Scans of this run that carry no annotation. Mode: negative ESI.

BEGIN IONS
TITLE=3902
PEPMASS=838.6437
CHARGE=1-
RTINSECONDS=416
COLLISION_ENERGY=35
838.6417 100
792.6011 34
702.5657 22
732.0149 21
447.1187 21
803.7475 20
475.6723 20
662.6309 20
821.1165 18
386.1255 18
650.2351 18
286.2660 15
149.1374 15
270.1523 15
138.8526 14
132.8889 13
132.1224 13
102.1410 12
END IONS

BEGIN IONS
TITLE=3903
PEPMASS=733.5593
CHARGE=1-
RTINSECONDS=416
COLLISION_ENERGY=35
689.5377 100
646.3736 99
573.3997 92
228.7946 91
119.9939 69
126.9392 68
END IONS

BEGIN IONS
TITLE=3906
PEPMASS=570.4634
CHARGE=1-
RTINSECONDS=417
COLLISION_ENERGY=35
392.2346 100
524.3314 90
391.2321 50
106.8509 15
82.0357 12
540.4077 12
283.0034 12
153.9679 11
403.6607 11
301.0595 11
191.1342 10
END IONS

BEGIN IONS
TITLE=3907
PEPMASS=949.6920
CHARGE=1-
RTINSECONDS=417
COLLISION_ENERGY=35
949.6808 100
281.2472 45
129.0549 45
255.2314 45
819.6266 35
763.6070 28
447.3523 19
859.4692 17
879.3794 16
540.5096 16
657.4512 16
426.0237 16
643.0688 15
653.6772 15
401.7197 15
125.0963 15
460.2078 14
204.0833 14
END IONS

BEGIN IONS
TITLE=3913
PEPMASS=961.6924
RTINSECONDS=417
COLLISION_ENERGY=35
281.2469 100
890.7152 56
501.9987 55
432.3830 53
481.7791 51
209.7733 46
198.9922 45
255.2328 43
253.2133 42
135.8301 41
114.9216 35
156.0860 32
END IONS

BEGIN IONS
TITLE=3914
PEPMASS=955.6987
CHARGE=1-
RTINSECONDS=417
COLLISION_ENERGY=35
255.2315 100
909.6473 81
494.9473 37
748.4465 36
281.2466 35
194.9866 34
379.2961 33
308.8374 32
209.0771 32
195.9485 32
350.2000 31
267.1951 30
218.9411 24
106.9702 19
102.0530 16
END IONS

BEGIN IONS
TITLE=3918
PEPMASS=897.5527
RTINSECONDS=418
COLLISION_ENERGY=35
112.9849 100
701.5601 78
761.4179 53
609.6989 35
638.4876 33
484.1725 32
732.5389 32
394.7856 31
367.8762 29
666.6982 28
203.0558 25
526.9332 25
118.0430 24
125.1555 24
115.0119 18
107.9441 18
END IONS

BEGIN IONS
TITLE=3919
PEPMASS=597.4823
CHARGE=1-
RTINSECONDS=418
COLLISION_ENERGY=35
310.2737 100
160.9008 39
358.9975 36
134.8322 34
109.0736 34
195.0188 33
76.0653 32
83.1086 31
128.0011 29
END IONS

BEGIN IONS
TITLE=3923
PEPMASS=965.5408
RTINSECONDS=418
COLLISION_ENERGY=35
255.2317 100
281.2469 73
499.8882 52
112.9849 52
182.0134 49
580.5792 48
654.4600 43
798.1124 42
243.7510 42
213.8734 36
END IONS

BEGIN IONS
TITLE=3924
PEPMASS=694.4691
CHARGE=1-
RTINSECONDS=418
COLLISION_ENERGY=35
100.9328 100
158.9744 94
115.9199 56
536.0875 16
455.3708 16
318.6620 12
151.9433 11
END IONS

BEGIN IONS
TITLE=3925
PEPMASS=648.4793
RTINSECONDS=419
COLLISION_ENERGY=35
112.9849 100
480.2944 77
612.3914 57
516.1635 33
316.8874 33
439.9257 30
480.3642 29
174.2243 29
END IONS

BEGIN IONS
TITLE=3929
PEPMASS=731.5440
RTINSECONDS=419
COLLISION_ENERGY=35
685.4383 100
553.3396 68
463.2895 66
595.3878 57
462.2881 33
552.3375 13
113.0242 12
100.9335 11
731.5456 10
375.2377 9
115.9206 8
336.3253 6
555.3167 6
620.2574 6
481.3022 6
398.3342 6
342.7331 6
184.0836 5
END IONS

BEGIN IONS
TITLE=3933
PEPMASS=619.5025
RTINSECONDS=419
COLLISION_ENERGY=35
483.2960 100
501.1696 88
234.8706 85
453.7765 85
333.9104 81
177.0485 80
175.1766 78
177.1830 78
431.2949 76
573.3486 74
207.9941 67
END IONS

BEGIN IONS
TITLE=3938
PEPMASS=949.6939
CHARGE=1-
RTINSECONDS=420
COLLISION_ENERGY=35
255.2315 100
949.6852 90
763.6061 69
129.0549 69
281.2472 69
819.6327 51
125.0962 44
525.3755 27
499.3607 20
225.1117 18
555.3907 16
141.0914 16
529.5547 15
243.1219 14
550.2267 14
460.9262 14
115.0755 14
181.1228 13
END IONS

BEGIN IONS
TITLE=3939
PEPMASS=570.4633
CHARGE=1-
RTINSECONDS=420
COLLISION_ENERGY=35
392.2344 100
524.3315 88
391.2321 44
480.2950 23
129.8595 12
106.8854 12
308.3119 11
390.9871 11
270.2220 10
89.9907 9
END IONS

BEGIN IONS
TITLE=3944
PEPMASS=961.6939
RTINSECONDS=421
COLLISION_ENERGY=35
281.2463 100
758.1266 52
255.2305 52
272.7161 46
636.2330 45
196.1033 43
590.7164 42
247.0246 41
226.7982 39
123.8432 31
110.0239 22
END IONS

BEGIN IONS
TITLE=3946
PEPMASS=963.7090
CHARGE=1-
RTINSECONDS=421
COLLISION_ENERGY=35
255.2316 100
281.2467 55
491.2104 40
739.5186 37
346.1443 33
387.0312 31
157.0796 30
214.1036 28
209.7899 28
150.8913 25
136.9103 24
121.9611 22
106.9538 21
122.1553 21
105.1050 18
96.9268 16
END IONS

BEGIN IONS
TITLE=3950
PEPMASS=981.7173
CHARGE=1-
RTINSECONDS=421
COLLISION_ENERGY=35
255.2315 100
297.2415 20
281.2458 17
295.2253 16
626.4757 15
227.9958 11
170.0512 10
136.0029 8
131.0213 8
97.9625 6
END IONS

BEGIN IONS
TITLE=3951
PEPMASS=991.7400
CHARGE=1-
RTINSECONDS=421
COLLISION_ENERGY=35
281.2469 100
295.2265 31
255.2313 24
927.9077 18
505.7742 17
594.0366 16
304.7837 15
115.0756 15
125.0964 13
106.9299 12
115.8573 12
END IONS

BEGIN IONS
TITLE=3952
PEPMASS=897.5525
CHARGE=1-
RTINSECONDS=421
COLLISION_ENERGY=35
112.9849 100
719.3746 92
208.1791 86
629.0910 85
211.1183 75
206.7798 71
143.9520 68
141.9670 61
129.0522 59
123.9524 57
98.0598 50
93.9165 35
END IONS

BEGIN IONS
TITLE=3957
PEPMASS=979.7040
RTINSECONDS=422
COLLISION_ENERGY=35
255.2314 100
915.6892 34
933.6800 24
367.3394 19
293.2109 18
220.2589 17
142.1808 14
172.0447 13
END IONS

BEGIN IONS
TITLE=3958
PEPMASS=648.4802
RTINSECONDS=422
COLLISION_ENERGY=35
612.3907 100
480.2949 91
112.9849 73
390.4013 54
483.5695 53
321.2256 53
234.9573 49
486.2856 48
147.1778 46
469.2061 46
END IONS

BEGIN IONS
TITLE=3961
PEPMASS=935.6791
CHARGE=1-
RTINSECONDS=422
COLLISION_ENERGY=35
253.2163 100
255.2312 92
748.0853 58
434.7476 57
415.9330 57
293.2081 55
775.3798 55
478.4708 54
743.0899 53
655.5930 53
266.8995 49
200.1873 45
163.1238 39
139.9293 34
120.0412 33
106.9595 32
104.9515 31
END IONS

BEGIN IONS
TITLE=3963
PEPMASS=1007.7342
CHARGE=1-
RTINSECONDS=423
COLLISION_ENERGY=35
281.2470 100
297.2423 18
842.4404 17
295.2265 16
293.2100 16
529.6264 13
270.1951 13
679.4796 13
223.1880 12
239.0177 11
137.1266 10
194.8258 10
END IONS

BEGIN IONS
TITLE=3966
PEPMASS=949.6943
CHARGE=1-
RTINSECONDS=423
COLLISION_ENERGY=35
819.6320 100
949.6826 66
255.2315 54
281.2470 40
763.6066 38
129.0549 22
225.1118 18
555.3875 17
125.0964 17
499.3614 15
243.1223 14
181.1223 12
261.1328 9
525.3765 8
520.2640 8
346.2163 7
187.0964 7
479.0006 7
END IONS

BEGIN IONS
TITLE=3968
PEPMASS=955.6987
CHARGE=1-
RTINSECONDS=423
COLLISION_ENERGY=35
255.2317 100
909.6472 68
887.6232 44
171.1018 43
281.2466 42
816.0345 39
265.7882 39
571.3755 34
461.9522 34
172.9278 30
241.2599 29
119.8380 28
123.8525 25
129.9264 24
98.0592 19
103.9625 19
END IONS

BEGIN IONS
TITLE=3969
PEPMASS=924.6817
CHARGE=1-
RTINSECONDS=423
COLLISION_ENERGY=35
173.4064 100
147.3063 35
147.3157 27
147.2968 16
147.3264 15
419.0679 14
288.5101 14
219.7778 13
295.5464 13
234.0783 11
147.2881 11
147.3350 10
141.2423 9
95.6204 7
94.6040 6
END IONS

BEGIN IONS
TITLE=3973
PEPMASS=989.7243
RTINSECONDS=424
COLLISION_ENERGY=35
281.2471 100
544.3116 39
962.5057 38
573.4797 37
330.7902 34
643.8745 33
578.8436 32
796.2169 31
230.1749 30
186.2374 29
576.0482 29
330.8154 29
324.7747 28
297.1315 28
217.9527 28
109.8572 20
END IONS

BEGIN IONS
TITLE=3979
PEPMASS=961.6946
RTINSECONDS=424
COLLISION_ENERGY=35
255.2315 100
281.2469 77
411.2055 70
322.8715 61
515.7052 61
662.5159 60
688.6998 55
150.0466 50
180.9182 50
END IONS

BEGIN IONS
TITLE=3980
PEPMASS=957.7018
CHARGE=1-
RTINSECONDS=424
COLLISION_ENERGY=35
957.7069 100
281.2471 63
255.2312 36
770.4469 27
296.8561 25
603.3010 24
484.8210 23
267.9249 22
368.9973 22
111.9644 21
300.7262 20
171.8571 20
107.8675 14
101.9591 12
END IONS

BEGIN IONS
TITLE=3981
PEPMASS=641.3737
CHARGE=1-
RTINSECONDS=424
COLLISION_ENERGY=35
597.3696 100
507.3192 100
465.2734 77
481.3279 33
471.3542 26
272.0238 26
568.7404 24
390.2027 24
327.3611 24
END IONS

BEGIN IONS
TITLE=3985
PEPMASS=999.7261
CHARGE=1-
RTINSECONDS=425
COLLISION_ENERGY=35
255.2316 100
295.2261 36
281.2479 26
297.2417 22
639.9189 16
338.8036 16
659.7598 16
337.7949 15
309.1611 15
220.0463 14
440.8931 14
359.0828 14
408.8807 14
446.9577 14
352.7908 13
131.8525 13
165.8066 12
108.8950 9
END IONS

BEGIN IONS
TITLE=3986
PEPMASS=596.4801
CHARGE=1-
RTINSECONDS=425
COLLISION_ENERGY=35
515.9031 100
497.2825 89
159.8585 89
344.3318 88
339.8026 87
272.9727 86
341.2901 85
181.8031 85
291.0564 82
480.4838 81
END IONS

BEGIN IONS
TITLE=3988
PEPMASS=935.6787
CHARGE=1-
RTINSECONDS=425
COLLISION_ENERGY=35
369.0629 100
775.2387 83
311.8039 81
206.7621 69
194.0238 61
117.9340 58
END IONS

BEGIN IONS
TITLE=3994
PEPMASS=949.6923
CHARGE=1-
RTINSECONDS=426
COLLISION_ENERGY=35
949.6802 100
819.6306 83
255.2313 53
281.2469 41
763.6069 35
129.0549 19
181.1221 17
125.0962 16
225.1120 15
555.3860 15
243.1221 10
499.3608 9
525.3763 8
215.2257 8
818.1333 8
823.5087 7
289.2101 7
740.0824 7
END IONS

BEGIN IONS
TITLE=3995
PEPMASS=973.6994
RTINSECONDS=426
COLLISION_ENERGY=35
281.2471 100
255.2308 37
127.0390 32
973.7101 29
607.4379 24
520.0526 22
603.4150 22
777.5534 21
378.2716 21
651.9487 21
419.0722 21
939.6416 20
465.1604 20
279.2615 20
393.7867 19
242.1185 18
115.0759 16
137.9977 15
END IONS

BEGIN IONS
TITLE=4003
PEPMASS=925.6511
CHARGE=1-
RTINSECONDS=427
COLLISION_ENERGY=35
511.6157 100
631.7977 84
819.5799 84
496.7299 79
734.3634 78
247.2851 60
193.0599 57
144.9473 51
100.0618 44
106.9929 39
END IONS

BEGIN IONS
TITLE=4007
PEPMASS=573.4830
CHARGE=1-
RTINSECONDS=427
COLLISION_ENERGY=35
335.0272 100
265.0454 95
82.9035 92
506.9823 90
248.7426 90
END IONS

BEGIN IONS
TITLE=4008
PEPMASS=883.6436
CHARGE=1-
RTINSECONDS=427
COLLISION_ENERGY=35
705.4950 100
883.6496 65
819.5837 52
281.2471 34
731.6837 34
746.7988 30
807.3182 30
185.9993 29
732.5189 29
472.7079 29
142.1588 23
157.1350 21
95.1237 16
END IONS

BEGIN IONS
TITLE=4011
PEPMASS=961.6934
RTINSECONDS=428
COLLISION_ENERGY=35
253.2156 100
293.2108 64
281.2464 51
255.2313 35
279.2310 33
291.1939 29
639.6382 28
890.6484 25
529.5847 25
633.5587 25
221.7623 24
292.8524 23
587.4390 23
333.2426 21
263.1630 20
186.2346 19
170.1794 18
112.9852 16
END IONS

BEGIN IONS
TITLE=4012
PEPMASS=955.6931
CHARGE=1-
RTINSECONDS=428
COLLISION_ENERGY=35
887.6185 100
255.2313 36
281.2464 35
819.6307 29
909.6454 29
171.1016 20
955.6885 19
412.0548 13
709.4784 12
654.1880 12
889.8292 12
721.4087 11
207.1008 11
222.2813 11
501.9696 11
613.6631 11
181.1229 10
112.9849 8
END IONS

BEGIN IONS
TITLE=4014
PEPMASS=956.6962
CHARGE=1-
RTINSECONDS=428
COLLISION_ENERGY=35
281.2471 100
913.7081 62
255.2309 25
675.1325 23
732.1010 22
688.8163 20
913.1528 20
307.1287 20
767.5226 19
703.5100 19
397.6527 19
192.8867 14
115.8470 14
127.8255 13
111.0449 12
109.9038 10
104.0006 10
END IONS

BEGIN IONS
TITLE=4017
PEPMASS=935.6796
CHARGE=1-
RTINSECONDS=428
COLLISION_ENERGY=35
227.2009 100
282.2495 71
281.2474 69
918.5444 67
256.2363 66
566.5051 63
256.9273 63
887.5521 59
362.2676 58
842.3128 56
327.7333 54
257.0127 49
255.2302 48
169.0867 46
120.9823 40
117.0584 39
106.9617 38
100.9095 37
END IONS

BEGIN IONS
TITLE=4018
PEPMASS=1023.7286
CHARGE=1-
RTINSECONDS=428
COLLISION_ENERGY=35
281.2469 100
283.2624 51
297.2420 32
284.2658 22
900.6472 21
220.8232 20
282.2503 20
316.7677 20
326.7349 19
485.4359 19
221.1609 19
450.7007 18
166.8631 18
291.9935 18
137.0404 17
138.0390 15
END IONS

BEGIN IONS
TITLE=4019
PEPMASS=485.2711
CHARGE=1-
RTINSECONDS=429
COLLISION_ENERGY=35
116.9278 100
485.2717 82
100.9329 80
115.9200 39
153.0217 23
332.3633 9
170.9069 9
374.3448 9
179.8695 8
END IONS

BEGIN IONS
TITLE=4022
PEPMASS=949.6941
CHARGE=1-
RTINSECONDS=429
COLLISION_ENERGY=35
949.6901 100
255.2315 92
819.6309 87
281.2471 61
763.6049 43
125.0964 30
327.0731 26
225.1112 23
700.9062 17
243.1219 13
606.3275 13
129.0549 13
394.7968 12
219.9960 12
259.2999 11
127.0685 9
115.0756 8
END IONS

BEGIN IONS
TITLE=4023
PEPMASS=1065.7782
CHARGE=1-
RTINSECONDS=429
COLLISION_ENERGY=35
281.2472 100
1016.5891 60
455.2072 58
452.2140 54
240.2884 53
410.7235 52
110.9873 41
109.1315 36
108.0321 34
112.1320 32
117.0546 28
END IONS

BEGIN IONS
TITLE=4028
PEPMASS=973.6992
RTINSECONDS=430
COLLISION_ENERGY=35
843.6321 100
281.2469 88
255.2319 32
973.7032 25
795.5560 24
127.0394 20
777.5496 20
693.7454 14
197.1173 14
279.2310 14
604.0742 13
535.4776 13
267.2750 13
386.8197 13
193.1232 12
228.9875 12
237.9478 11
184.2372 10
END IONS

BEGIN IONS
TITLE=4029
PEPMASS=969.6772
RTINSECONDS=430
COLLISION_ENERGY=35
255.2312 100
581.8070 59
413.6741 58
329.8878 57
295.9501 53
115.0620 39
END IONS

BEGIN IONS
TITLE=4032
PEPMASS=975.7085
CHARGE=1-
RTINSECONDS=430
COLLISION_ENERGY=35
281.2471 100
975.6990 78
845.6461 68
789.6225 34
525.3771 16
129.0549 15
125.0964 15
255.2312 14
181.1223 13
225.1113 12
243.1221 11
187.0965 11
279.2308 10
537.7955 9
147.1866 8
457.6791 8
283.9532 7
124.8475 7
END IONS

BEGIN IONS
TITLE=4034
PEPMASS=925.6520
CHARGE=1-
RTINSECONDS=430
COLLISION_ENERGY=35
255.2311 100
281.2468 90
762.9285 71
829.4525 66
458.2906 63
598.7606 62
547.6161 58
235.7991 55
106.9928 46
122.9084 42
128.0493 39
110.0060 38
END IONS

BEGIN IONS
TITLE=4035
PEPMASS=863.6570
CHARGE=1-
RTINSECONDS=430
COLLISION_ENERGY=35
863.6569 100
281.2468 41
817.6188 7
282.2502 5
545.5130 5
597.2491 5
532.1122 5
646.1013 5
344.3246 5
255.2319 4
445.0912 4
738.6129 4
644.5389 4
215.9830 4
259.7578 4
106.9715 3
END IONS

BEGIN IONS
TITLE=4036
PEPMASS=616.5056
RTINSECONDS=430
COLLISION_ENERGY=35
480.2953 100
570.3450 71
375.2379 17
462.2852 13
399.6590 4
418.9810 4
185.1134 3
269.0474 3
269.0259 3
END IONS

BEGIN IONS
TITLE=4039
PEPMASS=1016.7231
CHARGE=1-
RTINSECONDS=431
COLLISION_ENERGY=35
281.2468 100
604.2551 62
259.0403 59
433.8929 59
327.1633 58
486.4531 57
274.7130 55
230.2027 52
200.8839 45
END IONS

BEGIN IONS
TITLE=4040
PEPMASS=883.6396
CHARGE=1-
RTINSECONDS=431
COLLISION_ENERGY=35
705.4948 100
622.5897 66
428.4726 64
281.2470 58
183.9931 50
158.8901 46
114.0066 39
118.0495 39
91.9234 32
END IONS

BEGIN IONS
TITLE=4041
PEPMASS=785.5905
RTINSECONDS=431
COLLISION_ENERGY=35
785.5914 100
279.2312 48
125.0965 43
521.3464 41
523.3623 37
404.8764 32
115.0249 19
90.9617 16
END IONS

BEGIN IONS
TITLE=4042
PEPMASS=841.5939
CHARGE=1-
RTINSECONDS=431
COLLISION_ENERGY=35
796.5584 100
706.4967 71
317.2989 64
544.3226 61
794.8058 60
556.8768 59
301.8257 56
184.8858 53
190.2212 52
104.0051 33
END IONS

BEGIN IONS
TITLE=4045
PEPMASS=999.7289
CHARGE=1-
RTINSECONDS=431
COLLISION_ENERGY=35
255.2315 100
169.1223 27
295.2257 26
297.2417 24
281.2468 14
382.7097 9
520.8122 9
838.4976 9
359.7590 8
643.6332 8
604.9576 8
527.5921 8
415.2072 8
596.4699 8
863.6694 7
155.1068 7
256.2362 6
120.0925 6
END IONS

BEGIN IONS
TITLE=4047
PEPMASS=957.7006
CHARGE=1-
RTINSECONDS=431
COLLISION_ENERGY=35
913.7130 100
281.2472 85
957.7037 67
738.9300 22
255.2318 21
320.7162 21
829.6180 21
321.6739 19
239.9505 19
930.3269 18
676.9279 18
389.9843 18
596.3522 18
153.9657 15
120.9363 14
119.9578 11
END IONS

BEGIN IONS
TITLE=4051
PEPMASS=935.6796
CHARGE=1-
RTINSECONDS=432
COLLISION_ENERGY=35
227.2006 100
455.8514 66
750.4136 63
281.2463 62
636.7010 58
400.2469 58
450.7599 52
346.0746 50
399.0458 50
618.8526 48
228.2029 47
226.1004 45
END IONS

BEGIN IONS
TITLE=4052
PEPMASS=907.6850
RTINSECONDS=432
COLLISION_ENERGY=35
861.6418 100
255.2311 67
281.2471 61
115.0757 45
907.6758 41
765.5820 33
735.2351 31
735.5756 24
675.1556 23
125.0964 21
294.7677 21
275.7670 19
150.1155 17
130.1511 15
122.0546 15
END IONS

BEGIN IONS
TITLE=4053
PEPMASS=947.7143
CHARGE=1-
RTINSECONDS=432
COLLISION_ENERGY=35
281.2468 100
255.2313 87
819.6277 65
639.3404 33
904.6533 29
567.5766 27
233.9593 27
400.4429 26
230.0015 26
394.9546 25
132.8847 23
198.9655 23
134.9721 20
140.0811 19
152.9802 19
100.0236 16
END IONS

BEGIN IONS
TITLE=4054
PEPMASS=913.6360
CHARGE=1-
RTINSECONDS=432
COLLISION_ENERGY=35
845.6470 100
913.6366 89
281.2471 57
867.5975 33
181.1225 25
225.1121 25
581.4048 14
777.5397 11
243.1221 10
625.6982 10
163.1113 9
500.2046 9
411.3362 9
461.3352 9
299.1695 9
412.8888 9
341.4061 9
397.0960 9
END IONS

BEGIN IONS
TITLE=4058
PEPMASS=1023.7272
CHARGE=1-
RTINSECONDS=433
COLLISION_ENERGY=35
281.2470 100
255.2317 71
233.0450 70
834.3356 68
283.2632 61
184.0750 50
157.0850 49
109.9197 42
106.8511 39
END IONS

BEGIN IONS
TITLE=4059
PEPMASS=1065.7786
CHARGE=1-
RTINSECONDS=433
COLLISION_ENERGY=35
281.2468 100
903.9747 64
896.9005 62
836.3706 60
304.1998 51
343.3875 51
133.0732 50
122.0959 38
126.1512 36
END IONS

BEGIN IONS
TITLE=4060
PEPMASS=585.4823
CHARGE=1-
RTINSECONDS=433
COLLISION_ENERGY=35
139.0059 100
148.9635 78
523.5151 77
384.3480 73
493.1919 71
124.0154 69
320.1342 68
END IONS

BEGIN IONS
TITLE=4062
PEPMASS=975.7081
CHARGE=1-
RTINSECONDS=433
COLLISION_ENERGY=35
281.2469 100
845.6452 63
975.7062 61
789.6208 35
255.2311 27
187.0967 16
539.0130 14
867.7879 14
461.7337 13
283.7728 13
177.9001 11
183.7923 11
119.0257 9
106.9942 8
115.0762 8
END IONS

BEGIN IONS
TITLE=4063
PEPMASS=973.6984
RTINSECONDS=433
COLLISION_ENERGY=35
281.2471 100
843.6297 90
795.5612 35
837.1332 23
496.9784 19
213.9630 18
174.9351 15
141.8172 12
106.9242 11
102.8930 10
END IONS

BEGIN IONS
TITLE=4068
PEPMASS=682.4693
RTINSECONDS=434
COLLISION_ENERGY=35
158.9744 100
100.9328 98
115.9199 57
106.9030 5
644.0691 5
261.8285 5
193.1337 4
114.9185 4
98.9872 4
192.0151 4
272.9637 4
257.7399 4
215.7631 4
315.8644 4
END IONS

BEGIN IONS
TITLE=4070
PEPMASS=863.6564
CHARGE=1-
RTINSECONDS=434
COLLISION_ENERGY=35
863.6558 100
281.2468 48
817.6185 13
599.4166 8
279.2309 6
346.9829 6
326.6615 6
592.6458 6
454.1157 6
240.0070 6
275.1606 6
264.8234 5
125.0960 5
148.8794 5
115.0760 4
106.9438 4
END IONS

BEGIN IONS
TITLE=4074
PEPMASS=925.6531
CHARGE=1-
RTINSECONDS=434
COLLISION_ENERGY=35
850.6009 100
308.8078 99
572.7308 99
293.2114 95
807.1976 95
634.0392 88
462.8272 87
187.8516 83
END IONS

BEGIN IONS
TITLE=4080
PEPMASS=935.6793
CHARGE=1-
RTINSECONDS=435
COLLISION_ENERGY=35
281.2462 100
777.1005 82
516.8256 74
227.2006 73
797.8020 71
912.4835 69
267.2363 69
362.9861 66
127.9394 48
END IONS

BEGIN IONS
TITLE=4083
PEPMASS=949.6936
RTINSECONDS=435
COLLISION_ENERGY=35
819.6306 100
949.6898 99
255.2318 98
281.2470 69
777.5873 45
884.8109 29
207.2212 27
562.2497 24
205.7807 24
304.9493 24
419.0121 24
442.2313 24
193.1291 23
106.9388 19
125.0963 19
END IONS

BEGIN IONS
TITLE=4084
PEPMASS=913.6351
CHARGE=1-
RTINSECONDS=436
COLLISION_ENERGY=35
867.5983 100
845.6475 79
913.6400 72
281.2473 51
225.1117 30
581.4003 22
484.0460 20
582.1978 20
486.3909 19
696.6415 19
728.9743 19
542.0864 19
253.7543 18
371.7173 18
266.3212 18
190.2250 13
98.9893 8
END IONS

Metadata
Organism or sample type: Homo sapiens
MS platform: Obitrap ID-X Tribrid
Time: 2-10 days (fresh, pre-placement)
Material: tibial bone
Decomposition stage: Fresh
Clinical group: deceased body donor
Method: HILIC, negative ESI, metabolomics
Data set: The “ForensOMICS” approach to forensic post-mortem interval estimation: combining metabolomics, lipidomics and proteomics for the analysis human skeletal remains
